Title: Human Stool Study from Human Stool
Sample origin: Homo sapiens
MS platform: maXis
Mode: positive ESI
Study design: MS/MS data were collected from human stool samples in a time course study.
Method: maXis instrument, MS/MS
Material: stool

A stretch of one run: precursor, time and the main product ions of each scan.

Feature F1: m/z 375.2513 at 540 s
                 mz  relative abundance
---------------------------------------
           375.2519                 100
           315.2284                  22
           147.1145                  21
           109.1011                  15
           163.1066                  12
           213.1728                  11
           319.6731                  10
           335.2026                  10
           112.9950                   9
           295.2146                   9
           323.2783                   9
           331.2265                   9
           341.2716                   9
           177.0396                   9
           152.1181                   9
           281.2313                   9
           355.2069                   9
           259.1840                   8

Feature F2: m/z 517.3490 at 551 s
                 mz  relative abundance
---------------------------------------
           517.3520                 100
           515.3327                  62
           515.3665                  49
           207.0980                  20
           459.2610                  20
           406.2033                  16
           249.1881                  15
           314.1247                  15
           179.1085                  13
           497.3205                  13
           297.1650                  13
           277.1763                  13
           362.1909                  12
           208.1127                  11
           231.1287                  11
           345.2700                  11
           514.3548                  11
           374.0465                  10

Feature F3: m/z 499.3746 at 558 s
                 mz  relative abundance
---------------------------------------
           499.3739                 100
           469.3701                  15
           415.3166                  13
           497.3629                  10
           135.1178                   8
           207.0907                   8
           187.1500                   8
           217.1583                   7
           337.2684                   7
           159.1152                   7
           287.1286                   7
           385.3183                   6
           481.3300                   6
           180.1046                   6
           121.1012                   5
           219.1413                   5
           272.7066                   5
           471.3775                   5

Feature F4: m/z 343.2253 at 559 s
                 mz  relative abundance
---------------------------------------
           343.2237                 100
           157.1032                  13
           112.0744                  13
           124.0768                  11
           143.0896                  11
           196.0764                  11
           105.0309                  11
           226.0201                  11
           287.1254                  11
           160.0996                  10
           285.2427                  10
           131.0470                  10
           219.0520                  10
           283.2650                  10
           189.1687                  10
           341.2674                  10
           242.2844                  10
            98.0946                  10

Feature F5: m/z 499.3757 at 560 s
                 mz  relative abundance
---------------------------------------
           499.3763                 100
           337.2725                  27
           469.3681                  22
           497.3552                  19
           165.0902                  18
           415.3192                  15
           180.1036                  14
           166.0903                  14
           470.3548                  10
           338.2759                  10
           207.0908                  10
           207.1374                  10
           416.3215                   9
           235.0972                   8
           324.1596                   8
           187.1456                   7
           385.3071                   7
           471.3569                   7

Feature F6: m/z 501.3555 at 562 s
                 mz  relative abundance
---------------------------------------
           501.3569                 100
           499.3721                  43
           180.1032                  24
           337.2743                  23
           207.0923                  10
           192.0765                   7
           303.1689                   6
           415.3165                   6
           239.1664                   6
           168.1046                   5
           215.1421                   5
           235.1014                   5
           178.0771                   5
           470.3731                   5
           469.3629                   5
           498.3338                   5
           148.0829                   4
           180.1381                   4

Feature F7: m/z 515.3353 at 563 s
                 mz  relative abundance
---------------------------------------
           515.3403                 100
           497.3242                  35
           498.3530                  34
           513.3546                  22
           207.0885                  20
           136.0638                  16
           171.1102                  16
           498.3209                  16
           161.1331                  13
           241.9812                  13
           221.1901                  11
           216.1375                  11
           306.0743                  11
           499.3399                  11
           374.8083                  11
           151.0682                  11
           201.0592                  11
           270.1360                  11

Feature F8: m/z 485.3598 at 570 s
                 mz  relative abundance
---------------------------------------
           485.3611                 100
           483.3448                  21
           331.1685                  11
           104.1054                  11
           219.1798                   9
           482.3016                   9
           401.1679                   9
           482.3597                   8
           291.8872                   8
           120.9263                   7
           184.0734                   7
           377.1516                   7
           365.1490                   7
           131.0875                   7
           189.1312                   7
           467.3111                   7
           290.1680                   7
           293.1077                   7

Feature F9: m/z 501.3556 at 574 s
                 mz  relative abundance
---------------------------------------
           501.3546                 100
           499.3737                  17
           180.1023                   4
           499.2912                   3
           207.0917                   3
           192.0531                   3
           150.0951                   3
           231.1805                   2
           498.3632                   2
           105.0687                   2
           199.1474                   2
           229.1148                   2
           315.2006                   2
           191.1039                   2
           119.0871                   2
           457.3296                   2
           340.2445                   2
           205.1044                   2

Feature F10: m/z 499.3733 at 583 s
                 mz  relative abundance
---------------------------------------
           499.3698                 100
           149.0960                  24
           497.3596                  23
           337.2754                  19
           147.1151                  17
           149.1342                  16
           497.3174                  15
           481.3314                  14
           335.2489                  13
           161.1337                  13
           119.0843                  12
           189.1650                  11
           482.3277                  11
           221.1539                  11
           215.1773                  11
           353.2743                  11
           147.0833                  10
           469.3645                  10

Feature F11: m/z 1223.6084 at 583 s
                 mz  relative abundance
---------------------------------------
           649.2937                 100
           631.2813                  52
          1223.6105                  46
           650.2929                  44
           155.0706                  23
           632.2831                  17
           651.2942                  10
            99.0433                   6
           205.1094                   6
           506.1996                   6
           199.0941                   6
           327.1057                   5
           633.2854                   5
           631.3848                   5
           363.1208                   5
           648.2801                   5
           615.3127                   5
           411.1774                   4

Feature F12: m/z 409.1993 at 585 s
                 mz  relative abundance
---------------------------------------
           409.1980                 100
           149.0947                  20
           155.0705                  14
           394.1805                  11
           159.1167                  11
           335.2330                   9
           125.0583                   8
           213.1643                   8
           355.2173                   7
           190.0666                   7
           184.1638                   7
           214.0532                   7
           351.1594                   7
           363.2073                   7
            96.0520                   6
           217.1206                   6
           189.1606                   6
           225.1127                   6

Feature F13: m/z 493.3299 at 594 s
                 mz  relative abundance
---------------------------------------
           165.0913                 100
           493.3242                  71
           455.3138                  67
           149.0957                  44
           273.2285                  30
           147.1152                  26
           123.1148                  22
           179.0646                  21
           490.3458                  20
           439.3486                  19
           472.3513                  19
           181.1454                  18
           123.0805                  18
           247.1668                  17
           175.1149                  17
           212.8977                  17
           188.1207                  16
           271.2109                  16

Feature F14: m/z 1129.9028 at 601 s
                 mz  relative abundance
---------------------------------------
           359.2986                 100
           360.2998                  39
           341.2859                  20
           323.2744                   7
           342.2885                   5
           195.1388                   5
           149.1331                   5
           249.1856                   5
           361.3015                   5
           177.1645                   4
           263.2020                   4
           245.2276                   4

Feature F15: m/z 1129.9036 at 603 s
                 mz  relative abundance
---------------------------------------
           359.2961                 100
           360.2992                  23
           341.2849                  14
           323.2735                   6
           342.2876                   4

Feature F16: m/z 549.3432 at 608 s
                 mz  relative abundance
---------------------------------------
           257.1662                 100
           258.1689                  20
           180.1023                  16
           422.2444                   8
           229.1711                   4

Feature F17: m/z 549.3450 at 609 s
                 mz  relative abundance
---------------------------------------
           257.1664                 100
           258.1693                  19
           180.1028                  18
           422.2439                   5
           229.1700                   5

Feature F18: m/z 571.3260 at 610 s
                 mz  relative abundance
---------------------------------------
           315.1691                 100
           202.0838                  67
           148.0744                  30
           327.1672                  29
           277.2153                  22
           293.2133                  22
           571.3210                  22
           316.1698                  21
           317.2050                  15
           292.1597                  15
           291.2422                  15
           237.1577                  15
           166.0778                  14
           213.1132                  14
           119.0844                  13
           161.0975                  12
           233.1646                  11
           195.1427                  11

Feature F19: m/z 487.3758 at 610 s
                 mz  relative abundance
---------------------------------------
           487.3754                 100
           485.3609                  11
           159.1147                   5
           130.0841                   5
           140.0742                   4
           451.2630                   4
           148.0105                   4
           327.2234                   4
           485.3159                   4
           131.0780                   4
           252.1564                   3
           217.1237                   3
           382.1871                   3
           435.3269                   3
           135.1142                   3
           333.2050                   3
           177.1255                   3
           335.1909                   3

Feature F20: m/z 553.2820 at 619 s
                 mz  relative abundance
---------------------------------------
           553.2830                 100
           551.3618                  44
           277.2061                  18
           551.2510                  18
           339.2225                  17
           453.2978                  15
           171.8940                  14
           275.1957                  14
           258.1645                  13
           427.2363                  13
           301.1513                  13
           147.1147                  13
           341.7165                  13
           180.0652                  12
           481.2922                  12
           525.2953                  12
           293.2177                  12
           297.2643                  12

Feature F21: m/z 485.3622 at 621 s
                 mz  relative abundance
---------------------------------------
           485.3607                 100
           165.0909                  15
           483.3391                  14
           159.0910                  10
           265.1871                  10
           321.2711                   9
           166.0945                   9
           244.1386                   8
           351.2198                   8
           181.1161                   8
           482.3584                   7
           169.1050                   7
           115.0243                   7
           217.0331                   7
           338.2131                   7
           248.1384                   7
           115.0392                   7
           270.2183                   7

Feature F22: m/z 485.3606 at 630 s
                 mz  relative abundance
---------------------------------------
           485.3603                 100
           321.2757                  10
           322.2751                   3
           187.0745                   2
           119.0870                   2
           247.1573                   2
           438.3016                   2
           165.0891                   2
           161.1318                   2
           327.2288                   2
           297.2232                   2
           473.2390                   2
           483.3413                   2
           350.0750                   1
           340.2447                   1
           112.0779                   1
           105.0738                   1
           215.0462                   1

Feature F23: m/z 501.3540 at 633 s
                 mz  relative abundance
---------------------------------------
           501.3565                 100
           499.3347                  12
           321.2680                   4
           467.3112                   4
           481.3375                   3
           498.3406                   2
           136.1136                   2
           271.8936                   2
           332.1620                   2
           203.1478                   2
           435.1663                   2
           499.5970                   2
           482.3403                   2
           195.1715                   2
           175.1539                   2
           165.1670                   2
           203.0981                   2
           299.1591                   2

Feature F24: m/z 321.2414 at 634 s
                 mz  relative abundance
---------------------------------------
           321.2382                 100
           113.0601                  34
           173.1326                  32
           131.0840                  32
           105.0715                  31
           147.1175                  31
           109.1016                  29
           123.0800                  29
           121.1010                  21
           129.0704                  20
           175.1399                  20
           145.1051                  19
           201.1656                  18
           135.0857                  18
           213.2076                  18
           287.2387                  17
           198.1361                  16
           161.1276                  16

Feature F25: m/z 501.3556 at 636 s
                 mz  relative abundance
---------------------------------------
           501.3562                 100
           499.3415                  32
           109.0991                  14
           321.2717                  11
           483.3406                  11
           336.2611                   9
           147.1204                   9
           279.1573                   9
           269.1832                   8
           229.1690                   8
           287.2022                   7
           471.3573                   7
           157.0137                   7
           353.2155                   7
           415.1208                   7
           343.1583                   7
           467.3106                   7
           103.0400                   7

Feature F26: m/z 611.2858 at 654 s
                 mz  relative abundance
---------------------------------------
           609.3414                 100
           611.2849                  33
           243.1016                  16
           301.1424                  15
           327.2323                  15
           279.2441                  11
           361.2711                  11
           161.1355                  10
           180.1028                  10
           377.2444                  10
           146.1041                  10
           561.2473                  10
           572.4399                  10
           442.2855                  10
           333.2274                   9
           241.1417                   9
           291.2366                   9
           358.2565                   9

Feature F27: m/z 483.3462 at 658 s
                 mz  relative abundance
---------------------------------------
           483.3457                 100
           319.2628                  29
           481.3500                  18
           149.0984                  10
           320.2667                  10
           159.1158                   9
           192.1115                   8
           321.2732                   7
           187.0701                   6
           317.2466                   6
           425.3657                   6
           337.2646                   6
           481.4429                   6
           480.4060                   6
           133.1040                   6
           180.0922                   5
           465.5119                   5
           123.1181                   5

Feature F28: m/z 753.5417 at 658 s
                 mz  relative abundance
---------------------------------------
           592.4368                 100
           593.4433                  47
           610.4496                  25
           717.5184                  17
           594.4446                  14
           425.3436                   9
           165.0909                   7
           328.1597                   7
           611.4512                   7
           593.5212                   6
           316.1549                   5
           426.3473                   5
           395.1535                   5
           718.5314                   5
           294.1885                   5
           166.0883                   4

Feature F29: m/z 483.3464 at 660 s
                 mz  relative abundance
---------------------------------------
           483.3446                 100
           319.2599                  22
           321.2771                  18
           481.3625                  14
           165.0892                   9
           131.0861                   6
           173.1292                   6
           322.2875                   6
           320.2701                   6
           397.2773                   6
           143.0846                   4
           189.1699                   4
           213.1793                   4
           109.1078                   4
           149.0986                   4
           215.1836                   4
           269.0663                   4
           163.1082                   4

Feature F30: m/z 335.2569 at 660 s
                 mz  relative abundance
---------------------------------------
           149.0960                 100
           150.1004                  33
           151.0996                  10
           203.0326                  10
           335.2538                   9
           145.0273                   6
            95.0865                   6
            97.0601                   6
           103.0604                   6
           109.0661                   6
           207.0186                   6
           107.0453                   6
           328.2029                   6
           123.0943                   6
           127.0731                   6
           130.0617                   6
            94.9508                   5
           203.0603                   5

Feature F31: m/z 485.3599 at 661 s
                 mz  relative abundance
---------------------------------------
           485.3593                 100
           483.3450                  56
           321.2809                  13
           322.2757                  10
           319.2648                   9
           289.1099                   7
           223.1045                   7
           256.1025                   6
           482.3622                   6
           433.8978                   6
           450.2128                   6
           253.2096                   6
           281.2562                   6
           155.9869                   6
           175.0199                   6
           337.0188                   5
           483.4396                   5
           147.1187                   5

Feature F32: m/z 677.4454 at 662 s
                 mz  relative abundance
---------------------------------------
           677.4460                 100
           619.4512                   7
           155.0721                   4
           143.0875                   4
           165.0956                   4
           302.2685                   4
           209.0606                   4
           225.1743                   4
           159.0830                   3
           436.3026                   3
           377.2024                   3
           453.5551                   3
           449.3654                   3
           151.1149                   3
           363.2775                   3
           521.4526                   3
           339.1659                   3
           563.5618                   3

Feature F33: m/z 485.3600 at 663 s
                 mz  relative abundance
---------------------------------------
           485.3591                 100
           483.3446                  96
           131.0859                  16
           319.2521                  15
           189.1666                  13
           302.2061                  10
           175.1092                  10
           203.1818                  10
           215.2008                   9
           173.1420                   9
           459.3558                   9
           105.0738                   9
           320.2781                   9
           482.3614                   9
           149.1346                   9
           236.1087                   9
           267.0222                   9
           237.1575                   9

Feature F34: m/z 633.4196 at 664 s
                 mz  relative abundance
---------------------------------------
           633.4197                 100
           327.2267                   7
           575.4171                   6
           353.2323                   5
           337.2519                   4
           335.2075                   4
           430.2328                   4
           297.2519                   4
           631.4442                   4
           533.4080                   4
           562.6418                   4
           631.3879                   3
           153.0908                   3
           253.0571                   3
           277.2328                   3
            64.0966                   3
           140.0602                   3
           384.2342                   3

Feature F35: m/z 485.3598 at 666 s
                 mz  relative abundance
---------------------------------------
           485.3587                 100
           321.2786                  24
           483.3398                  23
           187.0394                  14
           482.3674                  14
           187.0754                  13
           339.1680                  11
           337.2707                  10
           406.3516                  10
           226.1642                   9
           264.1039                   9
           377.2037                   9
           180.0984                   8
           252.1983                   8
           332.8681                   8
           355.2802                   8
           467.5251                   8
           186.8525                   8

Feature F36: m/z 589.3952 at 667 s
                 mz  relative abundance
---------------------------------------
           589.3895                 100
           531.3920                  24
           180.0994                  18
           285.2262                  18
           245.2737                  16
           131.0769                  14
           288.1678                  14
           122.0660                  13
           166.0898                  12
           299.1345                  12
           147.1197                  12
           185.1392                  12
           366.1208                  12
           469.1597                  12
           573.4483                  12
           357.2374                  12
           179.1117                  12
           307.2516                  12

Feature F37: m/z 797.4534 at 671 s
                 mz  relative abundance
---------------------------------------
           405.1606                 100
           207.0923                  71
           377.1530                  48
           407.1562                  31
           406.1627                  31
           235.0990                  22
           208.0960                  18
           341.1769                  18
           379.1519                  15
           192.0806                  15
           378.1569                  11
           171.0682                   8
           258.1043                   7
           294.0764                   6
           236.1036                   5
           362.1413                   5
           180.0804                   5
           797.4530                   4

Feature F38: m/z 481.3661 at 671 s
                 mz  relative abundance
---------------------------------------
           481.3651                 100
           165.0905                  22
           451.3595                  17
           149.0962                  14
           397.3104                  11
           479.3136                  11
           133.1059                   9
           175.1109                   9
           452.3595                   8
           121.0994                   7
           271.2381                   7
           342.1837                   7
           189.1254                   6
           221.1552                   6
           147.1149                   6
           170.0799                   6
           328.2892                   6
           157.1069                   6

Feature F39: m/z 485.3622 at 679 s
                 mz  relative abundance
---------------------------------------
           485.3616                 100
           321.2798                   4
           483.3466                   3
           337.2728                   2
           319.2574                   2
           482.3624                   2
           167.0708                   2
           413.8103                   2
           181.1179                   1
           370.2353                   1
           245.1463                   1
           135.0805                   1
           294.2258                   1
           467.3360                   1
           435.0539                   1
           122.1059                   1
           129.0738                   1
           146.1112                   1

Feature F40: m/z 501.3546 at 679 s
                 mz  relative abundance
---------------------------------------
           501.3554                 100
           499.3400                  11
           137.0612                   8
           147.1149                   8
           499.3738                   7
           191.1812                   6
           483.3485                   5
           498.3594                   5
           179.0665                   5
           289.1337                   4
           393.2877                   4
           246.0744                   4
           121.0994                   4
           167.1555                   4
           227.1060                   4
           188.1535                   4
           251.1823                   4
           265.1322                   4

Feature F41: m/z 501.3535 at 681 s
                 mz  relative abundance
---------------------------------------
           501.3600                 100
           142.0504                  30
           499.3632                  30
           221.1477                  26
           327.2364                  21
           181.1419                  19
           463.0274                  18
           315.2399                  18
           329.2478                  18
           123.1467                  18
           229.1934                  18
           391.3112                  17
           469.3611                  17
           180.9868                  17
           207.0919                  17
           229.1543                  17
           189.1626                  16
           168.1000                  16

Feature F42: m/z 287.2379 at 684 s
                 mz  relative abundance
---------------------------------------
           287.2394                 100
           285.2244                  25
           269.2331                  20
           145.1016                  19
           217.1575                  18
           232.1839                  18
           161.0983                  18
           129.0638                  17
           201.0570                  14
           123.1004                  14
           181.1526                  14
           201.1270                  14
           179.1480                  13
           137.1678                  13
           191.0960                  13
           243.2125                  13
           189.1592                  13
            95.0884                  12

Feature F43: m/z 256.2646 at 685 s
                 mz  relative abundance
---------------------------------------
           256.2640                 100
           174.9043                  22
           225.8922                  15
           173.1343                  13
           102.0885                  13
           121.1038                  13
           117.8814                  13
           139.0154                  13
           197.9126                  12
           239.1823                  12
           178.9122                  12
           156.8933                  12
           213.8850                  12
           192.8734                  11
           133.1032                  11
           172.0897                  11
           189.0899                  11
           159.9692                  11

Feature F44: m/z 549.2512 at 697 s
                 mz  relative abundance
---------------------------------------
           549.2513                 100
           521.2581                  39
           433.2263                  16
           522.2572                  16
           490.2299                  15
           493.2632                  13
           520.2189                  12
           472.2249                  11
           421.2444                  11
           293.1086                  10
           523.2645                  10
           547.3859                  10
           184.1075                  10
           448.2245                   9
           165.0928                   9
           293.1732                   9
           398.3099                   8
           478.2350                   8

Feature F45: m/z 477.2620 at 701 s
                 mz  relative abundance
---------------------------------------
           477.2632                 100
           165.0917                  19
           461.4333                  11
           135.1198                   9
           367.1997                   9
           149.0947                   9
           225.1418                   8
           123.1202                   7
           231.1372                   7
           351.1882                   7
           107.0852                   6
           240.1147                   6
           349.8968                   6
           189.1309                   6
           327.1808                   6
           250.1823                   6
           269.1346                   6
           187.1161                   6

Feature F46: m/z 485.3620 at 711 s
                 mz  relative abundance
---------------------------------------
           485.3598                 100
           483.3797                  25
           321.2829                  19
           426.9092                  13
           483.2011                  12
           134.0156                  12
           322.2856                  12
           343.2055                  12
           193.1242                  11
           385.2802                  11
           109.0975                  10
           139.9947                  10
           331.1703                  10
           121.0756                  10
           282.9654                  10
           313.1759                  10
           329.8296                  10
           194.9494                  10

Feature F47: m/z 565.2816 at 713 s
                 mz  relative abundance
---------------------------------------
           565.2819                 100
           507.2980                  15
           158.9754                  10
           230.9726                  10
           278.1839                   9
           104.1084                   9
           159.0280                   9
           212.1156                   8
           447.2150                   8
           557.4965                   8
           124.0816                   8
           221.1643                   8
           305.2587                   8
           266.8928                   8
           297.1588                   8
           492.4506                   8
           550.2579                   8
           276.0496                   8

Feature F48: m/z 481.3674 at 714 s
                 mz  relative abundance
---------------------------------------
           481.3672                 100
           461.4288                  17
           462.4304                  12
           165.0888                  11
           479.3484                  11
           451.3720                  11
           452.3651                  11
           421.3634                  10
           451.3464                   9
           190.1274                   8
           466.7822                   7
           192.0839                   7
           173.1345                   7
           286.1504                   7
           246.1398                   7
           133.1008                   7
           271.2063                   7
           479.4347                   7

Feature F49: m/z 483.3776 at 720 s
                 mz  relative abundance
---------------------------------------
           483.3819                 100
           481.3690                  37
           335.2520                  15
           453.3690                  14
           321.2704                  13
           454.3589                  13
           312.0897                  12
           119.0933                  11
           123.1158                  11
           354.2500                  10
           456.2393                  10
           158.0096                  10
           243.2393                  10
           344.1985                  10
           133.1066                   9
           316.2364                   9
           435.0049                   9
           125.1046                   9

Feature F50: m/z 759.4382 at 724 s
                 mz  relative abundance
---------------------------------------
           321.2441                 100
           377.2687                  62
           403.2867                  59
           404.2873                  41
           322.2472                  19
           613.3599                  17
           207.0927                  16
           595.3610                  15
           477.2983                  14
           235.1017                  14
           151.1124                  13
           536.3452                  13
           404.3541                  13
           171.0683                  13
           194.0949                  12
           405.2960                  12
           135.1213                  12
           741.5105                  11

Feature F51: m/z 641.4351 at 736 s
                 mz  relative abundance
---------------------------------------
           641.4348                 100
           582.2404                  13
           563.3754                  12
           151.0150                  11
           564.3814                  10
           186.1291                  10
           176.1528                   9
           447.2827                   8
           470.1596                   8
           432.2851                   8
           583.2554                   8
           389.2549                   7
           621.4141                   7
           129.1008                   7
           233.2074                   7
           301.1503                   7
           353.1582                   7
           639.3179                   7

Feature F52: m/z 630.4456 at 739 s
                 mz  relative abundance
---------------------------------------
           335.2585                 100
           175.1308                  61
           447.2953                  50
           563.3780                  35
           117.0928                  35
           389.2482                  34
           506.3416                  31
           313.2038                  25
           507.3092                  21
           564.3890                  18
           621.4245                  18
           445.2670                  17
           331.2036                  17
           448.3013                  16
           545.3711                  16
           319.2286                  16
           233.1698                  16
           622.4166                  16

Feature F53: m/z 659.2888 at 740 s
                 mz  relative abundance
---------------------------------------
           659.2886                 100
           335.2786                  22
           345.2170                  22
           303.1335                  20
           371.1513                  20
           336.2570                  19
           137.1143                  16
           487.8871                  15
           144.0905                  15
           117.1016                  14
           283.1958                  14
           334.1717                  14
           229.1516                  14
           187.0321                  13
           424.1328                  13
           136.1223                  12
           493.2450                  12
           295.1167                  12

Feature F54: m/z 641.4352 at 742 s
                 mz  relative abundance
---------------------------------------
           641.4349                 100
           327.2316                  28
           335.2593                  23
           337.0157                  19
           157.1064                  15
           328.2249                  15
           384.2545                  14
           621.4221                  13
           252.0696                  13
           171.9909                  12
           255.1318                  12
           332.2608                  12
           133.1081                  11
           620.4515                  11
           639.5948                  11
           581.2391                  11
           371.2510                  11
           393.0759                  11

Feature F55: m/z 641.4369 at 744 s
                 mz  relative abundance
---------------------------------------
           641.4327                 100
           639.4208                  16
           148.1247                  14
           394.0840                  14
           332.2585                  13
           327.2335                  13
           328.2366                  13
           377.1302                  13
           175.1124                  13
           273.1777                  12
           333.2061                  12
           129.1092                  12
           219.1736                  12
           508.3198                  12
           512.2874                  12
           165.1037                  12
           365.7299                  12
           445.2675                  12

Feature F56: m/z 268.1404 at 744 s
                 mz  relative abundance
---------------------------------------
           238.1291                 100
           209.1094                  52
           202.1012                  46
           210.1142                  38
           216.0992                  33
           188.0834                  29
           195.0933                  28
           224.1174                  25
           194.0903                  21
           197.1064                  20
           189.0960                  19
           203.1081                  19
           218.1263                  18
           204.1156                  17
           217.1285                  12
           233.1412                  11
           219.1414                  11
           196.0997                  11

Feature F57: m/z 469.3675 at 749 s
                 mz  relative abundance
---------------------------------------
           469.3677                 100
           467.3638                  14
           135.1222                  13
           147.1247                  11
           173.0953                  11
           159.1133                  10
           358.2266                  10
           388.0157                  10
           277.9883                   9
           189.2022                   9
           142.9404                   9
           187.0409                   9
           140.0733                   9
           185.0069                   9
           250.8559                   9
           201.1625                   9
           143.0808                   9
           219.1852                   9

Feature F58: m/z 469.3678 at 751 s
                 mz  relative abundance
---------------------------------------
           469.3646                 100
            97.9671                  14
           369.1575                  11
           238.0866                  11
           175.1439                  11
           189.0055                  11
           145.8785                  10
           154.0370                  10
           162.0403                  10
           203.1796                  10
           213.0461                  10
           259.1371                  10
           306.1104                  10
           215.0527                   9
           221.1319                   9
           202.0450                   9
           307.1894                   9
           403.7560                   9

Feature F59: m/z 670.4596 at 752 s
                 mz  relative abundance
---------------------------------------
           670.4567                 100
           175.1318                  19
           382.2031                  14
           389.2605                  13
           650.4088                  11
           177.1094                  11
           447.3059                  10
           184.0271                  10
           393.3022                   9
           313.1989                   7
           563.3834                   7
           465.0755                   7
           343.2151                   7
           667.6766                   7
           371.3089                   7
           117.0892                   7
           313.1725                   7
           439.3277                   6

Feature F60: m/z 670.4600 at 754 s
                 mz  relative abundance
---------------------------------------
           670.4588                 100
           563.3824                   8
           371.2433                   8
           313.1979                   7
           448.2975                   5
           565.3749                   5
           175.1306                   5
           211.1475                   4
           393.2983                   4
           117.1192                   4
           161.1360                   4
           447.2970                   4
           505.3298                   4
           321.1732                   3
           255.1692                   3
           273.2438                   3
           166.0914                   3
           621.5724                   3

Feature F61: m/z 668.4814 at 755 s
                 mz  relative abundance
---------------------------------------
           505.3376                 100
           447.2872                  52
           186.1229                  50
           117.0966                  42
           313.1953                  38
           215.1436                  37
           175.1323                  36
           621.4163                  36
           448.2886                  35
           390.2506                  33
           389.2558                  33
           305.1147                  32
           237.1556                  30
           157.1028                  27
           234.1774                  26
           503.3128                  24
           118.0978                  20
           445.2794                  20

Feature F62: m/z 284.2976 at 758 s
                 mz  relative abundance
---------------------------------------
           284.2979                 100
            95.0812                  31
           135.1164                  26
           102.0898                  23
           153.1294                  20
           247.2393                  17
           123.1205                  15
           211.1393                  15
           230.8620                  14
           149.1335                  14
           147.1147                  13
           107.0859                  13
           181.0520                  11
           105.0703                  11
           202.8732                  11
           228.8965                  10
           200.2005                  10
           137.1305                  10

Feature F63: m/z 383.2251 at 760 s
                 mz  relative abundance
---------------------------------------
           383.2254                 100
           338.3433                  12
           149.1314                  12
           303.3050                   9
           223.2061                   9
           163.1633                   8
           107.1072                   8
           121.1216                   8
           314.2110                   8
           109.1037                   7
           127.1092                   7
           339.3448                   7
           160.9946                   7
           239.0631                   7
           145.0156                   7
           183.0468                   7
           128.1055                   7
           260.1238                   7

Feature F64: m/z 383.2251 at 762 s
                 mz  relative abundance
---------------------------------------
           383.2255                 100
           215.0290                   4
           149.1320                   4
           151.1127                   3
           205.0282                   3
           176.9848                   3
           155.0142                   3
           336.1368                   3
           341.1811                   3
            95.0846                   3
           121.1079                   3
           184.9898                   3
           163.1488                   3
           190.9980                   3
           207.2027                   3
           153.0198                   2
           183.0600                   2
           112.1223                   2

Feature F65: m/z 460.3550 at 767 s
                 mz  relative abundance
---------------------------------------
           165.0911                 100
           164.0847                  16
           166.0936                  13
           137.0964                  10
           205.1215                   6
           203.1123                   5
           414.3519                   5

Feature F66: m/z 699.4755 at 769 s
                 mz  relative abundance
---------------------------------------
           699.4755                 100
           175.1323                  11
           331.2079                   9
           117.0886                   7
           621.4165                   7
           680.4509                   6
           448.2846                   6
           622.4144                   6
           357.2295                   6
           490.5546                   6
           422.0997                   5
           159.1029                   5
           679.4517                   5
           614.7147                   5
           564.5621                   5
           157.1020                   5
           216.1816                   5
           389.2453                   5

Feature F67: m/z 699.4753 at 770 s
                 mz  relative abundance
---------------------------------------
           699.4776                 100
           505.3310                  10
           447.2924                   9
           233.1738                   8
           117.0923                   8
           679.4614                   7
           389.2446                   6
           331.2031                   6
           371.2421                   6
           429.2770                   6
           175.1297                   6
           186.1209                   6
           622.4269                   5
           215.1592                   5
           157.1235                   4
           372.1851                   4
           387.2305                   4
           563.3751                   4

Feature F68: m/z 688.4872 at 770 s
                 mz  relative abundance
---------------------------------------
           117.0899                 100
           389.2563                  71
           175.1334                  66
           506.3383                  55
           505.3329                  54
           447.2897                  51
           563.3756                  50
           679.4567                  43
           313.2052                  36
           564.3724                  32
           621.4163                  31
           680.4750                  31
           255.1597                  30
           622.4229                  30
           108.0856                  30
           157.1236                  28
           390.2604                  27
           234.1803                  26

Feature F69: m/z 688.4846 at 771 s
                 mz  relative abundance
---------------------------------------
           389.2509                 100
           175.1326                  98
           505.3359                  85
           447.2943                  79
           117.0914                  65
           621.4199                  54
           563.3725                  52
           448.2909                  47
           233.1776                  45
           313.1998                  44
           679.4586                  38
           331.2141                  35
           186.1245                  34
           115.0751                  31
           176.1340                  31
           387.2333                  28
           622.4192                  27
           371.2409                  26

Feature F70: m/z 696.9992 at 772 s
                 mz  relative abundance
---------------------------------------
           389.2528                 100
           447.2934                  99
           117.0915                  93
           505.3333                  82
           563.3748                  78
           175.1344                  73
           621.4227                  53
           186.1270                  52
           176.1415                  48
           313.1974                  47
           233.1739                  41
           445.2827                  41
           157.1077                  41
           679.4608                  33
           371.3050                  27
           622.4204                  24
           411.2566                  24
           314.2033                  24

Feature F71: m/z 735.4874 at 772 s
                 mz  relative abundance
---------------------------------------
           735.4844                 100
           699.4730                  51
           157.1257                  13
           699.9751                  13
           700.9724                  12
           237.1788                  12
           389.2530                  12
           563.3646                  11
           175.1553                  10
           403.2461                  10
           519.3057                  10
           520.3268                  10
           619.4101                  10
           239.0898                  10
           267.1576                  10
           700.4752                  10
           117.0969                   9
           408.1359                   9

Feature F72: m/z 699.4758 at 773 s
                 mz  relative abundance
---------------------------------------
           699.4760                 100
           447.2953                   6
           389.2544                   5
           505.3318                   5
           331.2078                   4
           563.3732                   4
           186.1217                   3
           175.1346                   3
           233.1777                   3
           564.3881                   2
           621.4087                   2
           448.3027                   2
           371.2406                   2
           679.4597                   2
           445.2771                   2
           545.3674                   2
           117.0898                   2
           619.3962                   2

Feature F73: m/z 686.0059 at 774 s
                 mz  relative abundance
---------------------------------------
           175.1326                 100
           447.2948                  82
           505.3399                  77
           389.2516                  73
           117.0914                  72
           563.3779                  71
           679.4590                  53
           157.1193                  35
           331.2087                  35
           506.3435                  31
           387.2427                  30
           371.2394                  28
           621.4290                  28
           448.2971                  26
           313.1981                  23
           487.3147                  22
           262.1978                  21
           101.0978                  21

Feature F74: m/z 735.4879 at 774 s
                 mz  relative abundance
---------------------------------------
           735.4894                 100
           699.4756                  41
           699.9805                  36
           700.4773                  30
           700.9810                  22
           157.1058                  15
           506.3346                  13
           621.4227                  12
           389.2547                  11
           717.5503                  10
           519.3281                  10
           116.0818                  10
           461.2747                  10
           159.1339                   9
           331.2071                   9
           284.8667                   9
           447.2964                   9
           186.1162                   9
